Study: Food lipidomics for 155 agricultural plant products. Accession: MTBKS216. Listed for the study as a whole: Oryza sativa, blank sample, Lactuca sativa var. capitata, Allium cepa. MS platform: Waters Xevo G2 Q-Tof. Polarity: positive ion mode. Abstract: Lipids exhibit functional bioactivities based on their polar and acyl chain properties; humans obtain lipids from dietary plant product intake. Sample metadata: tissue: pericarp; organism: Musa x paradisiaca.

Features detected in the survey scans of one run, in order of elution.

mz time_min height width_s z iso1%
147.9311 0.04 1.1e3 2 - -
188.9557 0.06 7.7e2 1 - -
129.1056 0.07 3.2e2 1 - -
190.9592 0.07 9.4e2 3 - -
199.1696 0.08 4.6e2 2 - -
251.1792 0.09 4.2e2 2 - -
171.1465 0.10 1.0e3 2 - -
188.9618 0.10 6.5e2 5 - -
147.9328 0.10 9.3e2 3 - -
149.9333 0.11 1.2e3 3 - -
149.0209 0.11 3.7e2 3 - -
144.9831 0.12 7.0e2 9 - -
113.0720 0.12 2.9e2 3 - -
171.1535 0.14 9.9e2 2 - -
197.0005 0.15 7.4e2 1 - -
391.2805 0.15 3.3e2 3 - -
146.9807 0.16 4.8e2 2 - -
199.1678 0.16 3.1e2 2 - -
182.9886 0.16 5.0e2 3 - -
155.9749 0.17 3.8e2 7 - -
197.0033 0.18 6.4e2 3 - -
147.9300 0.20 6.8e2 2 - -
149.9280 0.21 7.8e2 4 - -
190.9642 0.21 3.4e2 2 - -
146.9806 0.21 2.8e2 3 - -
199.1620 0.21 6.4e2 1 - -
382.0831 0.23 1.0e3 5 - -
205.0610 0.23 3.4e2 9 - -
187.0958 0.23 2.7e2 8 - -
118.0874 0.24 1.7e3 6 - -
810.2910 0.24 1.7e3 8 - -
289.0889 0.24 1.3e3 9 - -
198.1004 0.24 6.8e2 10 - -
360.1656 0.24 3.6e2 10 - -
177.1013 0.24 3.2e2 9 - -
732.2227 0.28 1.6e3 9 - -
315.0860 0.28 1.2e3 9 - -
163.0604 0.28 1.1e3 8 - -
166.0889 0.28 1.0e3 5 - -
187.0605 0.28 6.4e2 8 - -
640.1826 0.28 5.2e2 9 - -
205.1067 0.28 4.9e2 8 - -
167.0869 0.28 4.2e2 9 - -
207.1528 0.28 3.6e2 10 - -
139.0765 0.28 3.2e2 9 - -
213.1155 0.28 2.9e2 9 - -
147.0450 0.31 1.9e3 9 - -
732.2445 0.31 1.6e3 9 - -
409.1124 0.31 1.6e3 8 - -
570.2005 0.31 1.3e3 8 - -
181.0873 0.31 1.2e3 7 - -
203.1278 0.31 6.1e2 10 - -
173.1198 0.31 4.8e2 7 - -
164.0715 0.31 4.3e2 10 - -
182.9887 0.31 3.3e2 8 - -
470.1460 0.35 1.2e3 7 - -
688.2584 0.35 9.6e2 8 - -
131.1093 0.35 6.8e2 7 - -
153.1292 0.35 2.8e2 8 - -
730.2581 0.37 1.5e3 6 1 48
171.1421 0.37 7.4e2 7 - -
113.0959 0.37 6.6e2 8 - -
226.1427 0.37 3.9e2 6 - -
155.1109 0.37 3.9e2 6 - -
374.1904 0.37 3.7e2 10 - -
225.1408 0.39 7.1e2 4 - -
127.1112 0.39 5.4e2 3 - -
163.1312 0.39 4.5e2 3 - -
215.1308 0.39 1.2e3 3 - -
193.0882 0.39 9.9e2 6 - -
231.0651 0.39 5.8e2 3 - -
179.0723 0.39 3.8e2 4 - -
152.0755 0.40 6.1e2 1 - -
207.1610 0.40 5.1e2 4 - -
359.1702 0.40 4.9e2 7 - -
214.1759 0.40 3.6e2 1 - -
188.9593 0.40 1.1e3 5 - -
201.1482 0.40 5.2e2 3 - -
718.2365 0.40 4.4e2 2 - -
645.2885 0.40 4.3e2 2 - -
179.1385 0.40 3.6e2 1 - -
194.0924 0.41 1.2e3 2 - -
195.1292 0.41 4.1e2 2 - -
154.0834 0.41 3.9e2 2 - -
161.0594 0.41 4.4e2 3 - -
205.1472 0.41 4.3e2 2 - -
163.0751 0.41 5.2e2 7 - -
169.1268 0.41 3.8e2 8 - -
226.1784 0.42 7.2e2 3 - -
113.0974 0.42 5.3e2 4 - -
190.9600 0.42 6.9e2 11 - -
243.1542 0.42 4.6e2 3 - -
225.1485 0.42 4.5e2 2 - -
226.1914 0.42 3.8e2 2 - -
154.0943 0.42 3.5e2 2 - -
219.1769 0.42 2.8e2 4 - -
228.1974 0.43 1.2e3 3 - -
289.0859 0.43 8.6e2 6 - -
166.0499 0.43 5.9e2 3 - -
197.1554 0.43 3.2e2 2 - -
167.0674 0.43 5.6e2 4 - -
167.0718 0.44 9.1e2 9 - -
194.0968 0.44 6.1e2 3 - -
164.0319 0.44 4.3e2 2 - -
213.1884 0.45 3.8e2 1 - -
163.0789 0.45 4.3e2 4 - -
243.1624 0.45 7.0e2 4 - -
470.1501 0.45 5.8e2 2 - -
215.1529 0.45 3.1e2 2 - -
155.9768 0.46 5.6e2 5 - -
199.1808 0.46 3.8e2 2 - -
268.1901 0.46 5.9e2 2 - -
237.1175 0.46 4.3e2 2 - -
268.2001 0.47 3.5e2 5 - -
199.1717 0.47 6.5e2 3 - -
113.0924 0.48 5.7e2 2 - -
149.9316 0.48 1.1e3 4 - -
228.1953 0.48 1.0e3 5 - -
279.1642 0.48 4.4e2 2 - -
470.1445 0.48 6.5e2 8 - -
270.2069 0.49 3.9e2 4 - -
193.1607 0.49 2.7e2 3 - -
197.1580 0.49 5.6e2 2 - -
207.1575 0.50 2.8e2 4 - -
199.1751 0.50 5.3e2 2 - -
335.0808 0.50 3.3e2 4 - -
209.1187 0.51 1.1e3 6 - -
335.0892 0.51 3.3e2 3 - -
171.1525 0.51 7.2e2 1 - -
228.2008 0.51 7.5e2 2 - -
177.0541 0.51 6.6e2 2 - -
289.0920 0.52 5.7e2 3 - -
267.1845 0.52 1.2e3 2 - -
170.1251 0.53 6.1e2 1 - -
335.0952 0.53 4.5e2 5 - -
207.1033 0.53 2.9e2 5 - -
237.1147 0.53 2.8e2 3 - -
243.1599 0.54 4.7e2 2 - -
210.1252 0.54 2.8e2 2 - -
155.9749 0.54 5.1e2 10 - -
158.1571 0.54 3.3e2 2 - -
204.1368 0.54 3.0e2 1 - -
167.1081 0.55 4.1e2 1 - -
391.2849 0.55 2.9e2 2 - -
149.0261 0.55 4.4e2 3 - -
199.1789 0.55 3.2e2 2 - -
207.1730 0.55 2.9e2 2 - -
268.1906 0.56 1.6e3 5 - -
114.0950 0.56 3.4e2 1 - -
149.9325 0.57 9.1e2 10 - -
270.2046 0.57 5.5e2 5 - -
185.1157 0.57 3.5e2 2 - -
152.0787 0.57 2.8e2 2 - -
173.1557 0.57 5.2e2 5 - -
146.9780 0.57 5.1e2 1 - -
204.1415 0.57 4.8e2 2 - -
249.2067 0.58 1.6e3 6 - -
141.9565 0.58 2.9e2 1 - -
251.2019 0.60 4.6e2 1 - -
172.1489 0.60 4.0e2 2 - -
190.9583 0.60 1.0e3 2 - -
243.1624 0.60 2.9e2 3 - -
268.1941 0.60 1.7e3 2 - -
171.1488 0.60 1.1e3 6 - -
249.2017 0.60 9.2e2 3 - -
226.1997 0.60 2.8e2 1 - -
170.1292 0.61 8.5e2 14 - -
470.1387 0.62 4.5e2 3 - -
146.9839 0.62 5.0e2 4 - -
188.9545 0.63 6.9e2 2 - -
228.2727 0.63 3.8e2 2 - -
129.1055 0.64 3.6e2 2 - -
171.1505 0.66 1.1e3 3 1 10
190.9553 0.66 6.6e2 5 - -
288.2895 0.68 5.2e2 3 - -
251.1891 0.68 3.1e2 3 - -
155.9726 0.68 6.9e2 1 - -
207.1613 0.68 4.0e2 2 - -
144.9830 0.69 7.8e2 16 - -
270.2043 0.69 6.0e2 2 - -
171.1531 0.69 3.8e2 2 - -
188.9574 0.70 1.2e3 2 - -
169.1343 0.70 5.7e2 2 - -
270.2000 0.70 4.9e2 2 - -
182.9852 0.71 5.9e2 30 - -
118.0876 0.72 6.1e2 2 - -
226.1965 0.73 3.9e2 1 - -
170.1243 0.73 3.3e2 2 - -
152.0630 0.74 2.9e2 2 - -
227.0645 0.75 8.1e2 2 - -
217.1137 0.75 4.2e2 1 - -
288.2945 0.76 5.2e2 3 - -
270.2049 0.76 5.0e2 5 - -
171.1506 0.76 9.2e2 6 - -
244.2598 0.76 3.1e2 2 - -
190.9601 0.77 9.6e2 3 - -
202.1250 0.77 4.2e2 3 - -
251.1782 0.77 3.3e2 3 - -
197.0026 0.78 1.3e3 5 - -
218.1611 0.80 3.7e2 5 - -
227.0625 0.83 5.0e2 4 - -
155.9724 0.85 4.0e2 3 - -
144.9798 0.86 5.7e2 2 - -
470.1480 0.86 2.9e2 5 - -
169.1325 0.88 3.9e2 5 - -
171.1470 0.89 1.0e3 2 - -
188.9588 0.89 9.7e2 4 - -
227.1664 0.89 3.5e2 2 - -
129.1044 0.90 6.3e2 2 - -
135.1173 0.90 3.3e2 2 - -
171.1415 0.90 6.3e2 4 - -
199.1656 0.90 4.3e2 1 - -
324.2367 0.90 3.7e2 2 - -
230.2494 0.91 3.4e2 9 - -
188.9614 0.91 6.9e2 2 - -
199.1785 0.92 3.4e2 2 - -
197.0013 0.92 7.7e2 4 - -
190.9595 0.92 6.8e2 3 - -
144.9837 0.92 5.7e2 5 - -
288.2932 0.92 4.9e2 3 - -
149.0233 0.92 2.8e2 1 - -
182.9870 0.93 6.1e2 5 - -
118.0850 0.94 2.9e2 1 - -
188.9554 0.95 6.7e2 2 - -
293.2071 0.95 4.4e2 2 - -
149.9311 0.96 9.4e2 7 - -
221.1231 0.97 6.7e2 2 - -
219.1723 0.98 2.8e2 2 - -
182.9827 0.98 7.6e2 3 - -
277.1788 1.00 9.6e2 2 - -
170.1339 1.00 3.1e2 2 - -
170.1251 1.00 5.3e2 2 - -
203.1087 1.01 3.1e2 4 - -
294.2084 1.01 9.4e2 7 1 21
221.1176 1.03 1.2e3 7 - -
144.9830 1.03 3.9e2 3 - -
144.9797 1.04 8.3e2 2 - -
146.9807 1.04 4.1e2 1 - -
139.0496 1.05 3.5e2 2 - -
199.1697 1.05 3.0e2 3 - -
222.1198 1.05 2.9e2 2 - -
170.1300 1.06 5.9e2 5 - -
188.9574 1.07 8.6e2 8 - -
155.9750 1.07 5.2e2 4 - -
199.1647 1.07 3.2e2 3 - -
111.0922 1.07 3.5e2 1 - -
197.0021 1.08 6.4e2 4 - -
197.0364 1.08 3.3e2 3 - -
190.9579 1.09 1.0e3 7 - -
149.9318 1.09 1.0e3 12 - -
207.1568 1.09 5.3e2 2 - -
152.0741 1.09 5.0e2 2 - -
170.1253 1.09 4.3e2 2 - -
195.1265 1.09 3.0e2 2 - -
170.1346 1.10 5.8e2 2 - -
199.1693 1.10 3.2e2 2 - -
172.9573 1.11 2.9e2 1 - -
170.1294 1.13 5.4e2 1 - -
188.9600 1.13 7.9e2 3 - -
277.2170 1.14 3.7e2 2 - -
288.2467 1.14 3.5e2 2 - -
129.1043 1.14 3.3e2 1 - -
182.9849 1.14 5.2e2 2 - -
129.0993 1.16 3.6e2 1 - -
188.9582 1.16 1.0e3 9 - -
190.9567 1.17 8.7e2 5 - -
170.1284 1.17 8.1e2 5 - -
144.9837 1.17 5.9e2 12 - -
197.0008 1.18 5.6e2 1 - -
155.1088 1.19 2.9e2 2 - -
147.9272 1.20 7.0e2 3 - -
122.0724 1.20 4.1e2 2 - -
190.9512 1.21 7.7e2 2 - -
171.1486 1.21 1.0e3 2 - -
391.2796 1.22 2.9e2 2 - -
213.1859 1.22 2.8e2 3 - -
353.2681 1.22 2.9e2 3 - -
146.9788 1.23 2.8e2 3 - -
200.2015 1.23 3.1e2 4 - -
280.1613 1.24 3.6e2 1 - -
177.0553 1.24 3.2e2 4 - -
190.9599 1.24 7.8e2 1 - -
277.2148 1.24 2.9e2 2 - -
694.3936 1.25 4.6e2 6 - -
316.2840 1.26 8.2e2 5 - -
206.0881 1.26 5.6e2 2 - -
211.1070 1.26 3.4e2 1 - -
129.1074 1.26 2.8e2 2 - -
301.2149 1.26 4.6e2 2 - -
265.1419 1.27 1.3e3 2 - -
200.2062 1.27 3.4e2 2 - -
316.3165 1.27 2.8e2 3 - -
147.9323 1.28 1.3e3 24 - -
155.9758 1.28 3.9e2 4 - -
155.9725 1.28 4.6e2 2 - -
209.0797 1.29 1.4e3 6 - -
191.0731 1.29 5.1e2 4 - -
223.0996 1.29 3.9e2 1 - -
265.1452 1.30 1.5e3 4 - -
190.9573 1.30 7.2e2 6 - -
183.1461 1.30 3.2e2 3 - -
299.2204 1.30 1.3e3 3 - -
335.2520 1.30 4.5e2 5 - -
251.1286 1.30 4.3e2 4 - -
205.0626 1.30 3.6e2 2 - -
199.1670 1.31 3.6e2 2 - -
520.3365 1.31 3.0e2 5 - -
155.9670 1.32 5.6e2 1 - -
315.2488 1.32 6.2e2 2 - -
152.0721 1.32 5.0e2 3 - -
182.9892 1.32 3.5e2 3 - -
391.2868 1.32 3.1e2 3 - -
476.2750 1.32 9.7e2 8 - -
167.0347 1.32 7.4e2 5 - -
144.9866 1.33 3.6e2 4 - -
149.9311 1.34 9.7e2 8 - -
403.2248 1.34 3.4e2 2 - -
217.1028 1.34 3.7e2 2 - -
199.1727 1.35 3.5e2 3 - -
213.1849 1.36 5.0e2 3 - -
155.9747 1.36 4.0e2 4 - -
209.1526 1.36 2.7e2 2 - -
196.9998 1.37 9.7e2 6 - -
190.9541 1.37 6.0e2 3 - -
111.0893 1.37 3.7e2 2 - -
476.2821 1.37 1.1e3 3 - -
313.2331 1.37 5.9e2 3 - -
182.9847 1.39 5.2e2 3 - -
520.3312 1.39 4.1e2 6 - -
468.2995 1.39 3.8e2 2 - -
313.2369 1.40 6.7e2 3 - -
314.2339 1.40 3.9e2 2 - -
247.2283 1.40 2.9e2 1 - -
190.9578 1.40 9.4e2 3 - -
188.9586 1.40 7.8e2 7 - -
195.1214 1.40 3.9e2 1 - -
316.3241 1.40 3.7e2 4 - -
199.1699 1.40 3.4e2 5 - -
198.1605 1.40 3.2e2 1 - -
251.1833 1.41 3.8e2 2 - -
170.1310 1.42 5.3e2 3 - -
301.2201 1.42 5.0e2 3 - -
182.9797 1.43 6.0e2 2 - -
144.9854 1.43 3.4e2 2 - -
144.9814 1.43 5.0e2 4 - -
277.2193 1.43 3.9e2 2 - -
477.2816 1.43 3.3e2 5 - -
272.2926 1.44 2.9e2 1 - -
190.9576 1.45 8.7e2 4 - -
219.1767 1.45 2.8e2 3 - -
476.2802 1.47 3.1e2 3 - -
497.3069 1.48 7.6e2 6 - -
546.3697 1.48 6.9e2 3 1 29
282.2775 1.48 4.2e2 4 - -
170.1329 1.48 3.6e2 6 - -
199.1662 1.48 3.6e2 7 - -
314.2357 1.49 3.7e2 5 - -
832.6131 1.50 1.1e3 4 1 83
261.2204 1.50 9.9e2 2 - -
537.3025 1.50 8.0e2 5 1 45
300.2887 1.50 6.5e2 5 - -
301.2122 1.50 3.8e2 6 - -
575.3948 1.50 2.8e2 4 - -
532.3467 1.51 1.6e3 7 - -
533.3418 1.51 6.2e2 6 - -
320.3066 1.52 1.0e3 6 - -
696.4079 1.52 5.2e2 5 - -
219.1702 1.52 3.6e2 4 - -
355.2707 1.52 3.0e2 3 - -
354.2748 1.53 8.1e2 6 - -
574.3926 1.53 3.1e2 4 - -
207.1594 1.53 2.9e2 4 - -
261.2238 1.55 3.9e2 3 - -
313.2740 1.57 4.4e2 2 - -
301.2208 1.58 3.8e2 2 - -
556.2949 1.58 2.9e2 2 - -
170.1279 1.58 9.8e2 1 - -
301.2048 1.58 6.2e2 2 - -
522.3430 1.59 5.6e2 4 - -
182.9851 1.60 4.9e2 11 - -
316.2840 1.61 1.2e3 5 - -
317.2967 1.61 3.9e2 2 - -
183.1480 1.61 3.5e2 3 - -
170.1342 1.61 3.2e2 2 - -
197.0015 1.61 4.6e2 3 - -
313.2701 1.61 4.4e2 3 - -
299.2747 1.62 1.3e3 3 - -
169.1343 1.62 3.6e2 5 - -
227.2002 1.62 3.1e2 2 - -
301.2114 1.62 4.2e2 3 - -
537.3065 1.62 3.6e2 2 - -
337.2695 1.62 4.5e2 2 - -
403.2347 1.62 4.1e2 4 - -
190.9582 1.63 9.8e2 3 - -
255.2259 1.63 4.2e2 3 - -
149.9312 1.65 9.6e2 11 - -
284.3321 1.65 6.4e2 2 - -
483.3313 1.65 5.1e2 3 - -
197.0336 1.65 4.2e2 1 - -
337.2739 1.67 2.8e2 2 - -
